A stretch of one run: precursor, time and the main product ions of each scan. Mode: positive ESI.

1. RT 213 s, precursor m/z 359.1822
strong (>30%): 133.0830 163.0262 207.0523 251.0782 277.0987
medium (5-30%): 161.0706 161.0963 174.0552 179.0243 181.0392 189.0473 233.0735 297.1250 321.1199

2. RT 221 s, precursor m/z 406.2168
strong (>30%): 182.0613 185.0577 251.0775 261.1084 277.0932 403.2230

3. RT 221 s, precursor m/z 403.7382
strong (>30%): 159.0935 162.1116 175.1136 185.0550 188.0788 205.1617 207.0533 227.1005 249.0851 251.0789 277.0928 278.1056 321.1199 381.1893

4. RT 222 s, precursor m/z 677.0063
strong (>30%): 110.0709 155.0806 197.1275 214.1540 225.1225 242.1484 263.1388 281.1588 299.1699
medium (5-30%): 196.1427 224.1379 310.1431 367.1632 464.2170

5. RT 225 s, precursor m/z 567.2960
strong (>30%): 391.2445
medium (5-30%): 217.0325 261.1306 305.1574 349.1817 371.2164 392.2462 393.2124 437.2336 564.7971 565.2909 567.2911
weak (<5%): 217.1028 277.0934

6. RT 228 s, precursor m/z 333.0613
strong (>30%): 226.0743 241.0972 255.1113 283.1082
medium (5-30%): 198.0773 212.0980 213.1022 227.1175 229.0939 240.0881 242.0983 253.1957 331.2140 333.0609

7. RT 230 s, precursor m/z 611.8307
strong (>30%): 133.0851 217.1046 261.1300 305.1517 349.1852 393.2097 437.2328 481.2624 611.8273
medium (5-30%): 155.0666 375.2042 394.2153 438.2374 609.3124

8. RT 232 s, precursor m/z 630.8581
strong (>30%): 89.0596 133.0838 217.1059 255.1110 261.1333 301.1171 305.1556 349.1818 393.2119 437.2343 481.2596 482.2701
medium (5-30%): 177.1102 525.2870

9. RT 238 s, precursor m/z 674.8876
strong (>30%): 133.0844 177.1112 393.2073 437.2357 525.2839
medium (5-30%): 89.0597 199.0954 239.1487 243.1191 261.1332 305.1541 349.1787 481.2608 653.3445

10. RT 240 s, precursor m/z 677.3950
strong (>30%): 133.0838 177.1134
medium (5-30%): 109.0305 111.0439 137.0632 155.0722 156.0736 175.0948 178.1123 239.1497 243.1186 349.1792 525.2803 674.3583

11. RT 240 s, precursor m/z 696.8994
strong (>30%): 133.0857 177.1097 393.2080 481.2653 569.3113
medium (5-30%): 89.0602 113.0617 137.0580 195.1233 261.1280 331.1732 349.1818 437.2330 525.2818

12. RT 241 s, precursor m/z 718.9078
strong (>30%): 89.0614 133.0854 177.1126 261.1290 283.1710 305.1563 349.1806 393.2087 437.2347 481.2655 525.2904 569.3138
medium (5-30%): 217.1074 375.2031

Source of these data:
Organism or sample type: Homo sapiens
Acquired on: maXis
Sample: material: plasma
Data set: S aureus infection biomarkers
Tags: GNPS, Metabolomics, plasma, human
